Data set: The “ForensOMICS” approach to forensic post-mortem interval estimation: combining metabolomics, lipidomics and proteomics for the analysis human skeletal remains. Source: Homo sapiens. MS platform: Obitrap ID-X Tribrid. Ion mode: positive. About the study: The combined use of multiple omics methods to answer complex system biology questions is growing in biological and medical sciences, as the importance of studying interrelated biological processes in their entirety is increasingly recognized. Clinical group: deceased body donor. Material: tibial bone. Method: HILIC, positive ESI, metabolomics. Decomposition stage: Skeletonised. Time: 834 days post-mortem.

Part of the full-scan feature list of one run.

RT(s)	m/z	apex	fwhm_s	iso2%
426	268.176	8.5e4	4	-
427	138.054	1.8e5	4	-
427	127.086	2.5e5	6	-
427	226.154	1.6e5	6	-
427	329.228	1.5e5	5	-
427	212.139	8.1e4	6	-
427	383.192	7.7e4	10	-
428	217.154	1.7e5	4	-
429	659.313	1.5e5	4	-
429	534.051	1.2e5	2	-
429	539.048	1.1e5	4	-
429	553.723	9.5e4	4	-
429	593.087	7.8e4	4	-
429	480.425	7.5e4	3	-
430	134.117	1.8e5	5	-
430	605.276	1.4e5	5	-
430	156.113	8.7e4	6	-
430	152.118	8.3e4	6	-
433	425.213	3.2e5	3	-
433	196.144	2.6e5	4	-
433	731.456	2.2e5	2	-
433	522.999	1.9e5	2	-
433	369.176	1.9e5	7	-
433	283.139	1.8e5	4	-
433	183.112	1.7e5	4	-
433	173.459	1.7e5	6	-
433	559.343	1.6e5	3	-
433	327.165	1.4e5	4	-
433	548.726	1.4e5	3	-
433	313.222	1.3e5	4	-
433	416.284	1.2e5	2	-
433	426.282	1.1e5	5	-
433	533.339	1.1e5	2	-
433	284.206	1.1e5	2	-
433	697.437	1.1e5	2	-
433	573.297	1.0e5	5	-
433	302.206	9.9e4	6	-
433	470.234	9.9e4	4	-
433	499.250	9.8e4	3	-
433	863.534	9.7e4	5	-
433	460.311	9.1e4	2	-
433	636.777	8.9e4	2	-
433	515.292	8.9e4	3	-
433	423.274	8.6e4	4	-
433	384.260	8.0e4	3	-
433	625.726	7.5e4	3	-
433	398.203	7.3e4	6	-
433	427.813	2.4e5	2	-
433	410.787	2.4e5	2	-
433	412.782	1.0e5	3	-
433	451.788	8.6e4	4	-
433	429.809	7.5e4	2	-
436	181.025	2.0e5	6	-
436	183.023	1.1e5	5	-
436	402.282	9.6e4	6	-
436	175.023	2.2e5	4	-
436	221.028	1.4e5	4	-
436	177.019	7.6e4	4	-
437	184.985	4.0e5	2	-
437	512.821	3.9e5	2	-
437	469.799	3.4e5	2	-
437	587.737	2.9e5	2	-
437	687.638	2.8e5	3	-
437	428.797	2.6e5	2	-
437	301.887	2.2e5	2	-
437	568.715	2.0e5	2	-
437	488.821	1.7e5	2	-
437	412.783	1.5e5	4	-
437	429.809	1.4e5	3	-
437	571.880	1.4e5	4	-
437	140.995	1.3e5	9	-
437	280.867	1.3e5	6	-
437	588.722	1.3e5	4	-
437	451.813	1.2e5	4	-
437	468.815	1.2e5	8	-
437	487.810	1.1e5	3	-
437	685.646	1.0e5	3	-
437	141.983	9.9e4	8	-
437	161.969	9.5e4	5	-
437	308.886	9.1e4	4	-
437	454.786	8.2e4	8	-
437	585.742	8.1e4	9	-
437	510.825	8.0e4	2	-
438	270.107	2.0e5	7	-
438	346.183	2.0e5	5	-
438	427.276	1.9e5	3	-
438	713.312	1.6e5	6	-
438	344.203	1.3e5	4	-
438	724.516	1.0e5	2	-
438	577.742	9.8e4	8	-
438	396.260	9.2e4	5	-
438	438.245	9.1e4	5	-
438	373.244	8.8e4	5	-
438	409.182	8.7e4	5	-
438	349.182	8.6e4	7	-
438	309.116	8.1e4	6	-
438	455.308	7.7e4	3	-
438	137.070	8.4e4	4	-
439	144.982	2.7e5	35	-
439	117.078	1.6e5	3	-
439	143.958	1.5e5	8	-
439	611.385	1.4e5	3	-
439	330.165	1.1e5	5	-
439	670.349	9.1e4	5	-
439	519.776	9.0e4	3	-
439	638.698	8.7e4	22	-
439	287.207	8.7e4	3	-
439	692.060	8.2e4	5	-
440	139.987	2.2e5	8	-
440	186.980	1.5e5	6	-
440	557.411	4.2e5	3	-
440	755.528	4.1e5	3	-
440	813.570	3.9e5	3	-
440	734.017	3.5e5	2	-
440	704.509	2.8e5	6	-
440	748.534	2.8e5	6	-
440	709.443	2.7e5	3	-
440	731.456	2.4e5	4	-
440	522.999	2.1e5	4	-
440	567.025	2.1e5	2	-
440	555.349	2.0e5	5	-
440	777.542	2.0e5	7	-
440	285.155	2.0e5	6	-
440	496.250	1.8e5	4	-
440	599.378	1.8e5	5	-
440	819.508	1.8e5	4	-
440	353.181	1.8e5	6	-
440	577.365	1.7e5	3	-
440	652.409	1.7e5	12	-
440	306.891	1.7e5	9	-
440	513.887	1.7e5	3	-
440	772.612	1.7e5	3	-
440	646.467	1.7e5	4	-
440	690.493	1.6e5	3	-
440	504.336	1.6e5	4	-
440	797.495	1.6e5	5	-
440	511.327	1.5e5	4	-
440	687.932	1.5e5	6	-
440	508.659	1.5e5	6	-
440	173.458	1.5e5	5	-
440	270.192	1.4e5	3	-
440	879.609	1.4e5	6	-
440	920.686	1.4e5	4	-
440	621.893	1.4e5	3	-
440	858.097	1.4e5	5	-
440	684.560	1.3e5	5	-
440	533.339	1.3e5	5	-
440	602.441	1.3e5	3	-
440	491.874	1.3e5	4	-
440	728.586	1.3e5	3	-
440	964.711	1.3e5	4	-
440	775.984	1.3e5	5	-
440	528.404	1.3e5	3	-
440	682.996	1.3e5	4	-
440	744.581	1.2e5	4	-
440	556.353	1.2e5	3	-
440	398.202	1.2e5	3	-
440	800.057	1.2e5	4	-
440	287.134	1.2e5	11	-
440	993.746	1.2e5	4	-
440	477.309	1.1e5	6	-
440	597.749	1.1e5	5	-
440	583.408	1.1e5	6	-
440	524.451	1.1e5	4	-
440	622.103	1.1e5	6	-
440	643.906	1.0e5	13	-
440	536.401	1.0e5	3	-
440	534.050	1.0e5	4	-
440	734.519	1.0e5	5	-
440	389.257	1.0e5	4	-
440	905.693	1.0e5	6	-
440	489.313	9.7e4	4	-
440	438.378	9.5e4	6	-
440	708.442	9.4e4	10	-
440	609.383	9.4e4	5	-
440	173.128	9.1e4	4	-
440	949.718	8.8e4	7	-
440	469.360	8.6e4	6	-
440	784.488	8.4e4	5	-
440	771.049	8.3e4	5	-
440	580.428	7.9e4	8	-
440	445.287	7.8e4	6	-
440	305.156	7.7e4	5	-
440	901.624	7.7e4	4	-
440	597.045	7.6e4	4	-
440	570.455	7.6e4	4	-
440	371.227	7.3e4	4	-
440	178.122	7.3e4	3	-
441	313.150	2.0e5	8	-
441	753.469	1.7e5	5	-
441	665.919	1.4e5	3	-
441	538.009	1.4e5	3	-
441	740.463	1.3e5	4	-
441	548.726	1.1e5	4	-
441	572.231	8.9e4	4	-
441	469.814	8.3e4	3	-
441	186.955	7.8e4	6	-
441	567.694	7.7e4	7	-
441	885.448	7.6e4	4	-
441	596.376	7.5e4	5	-
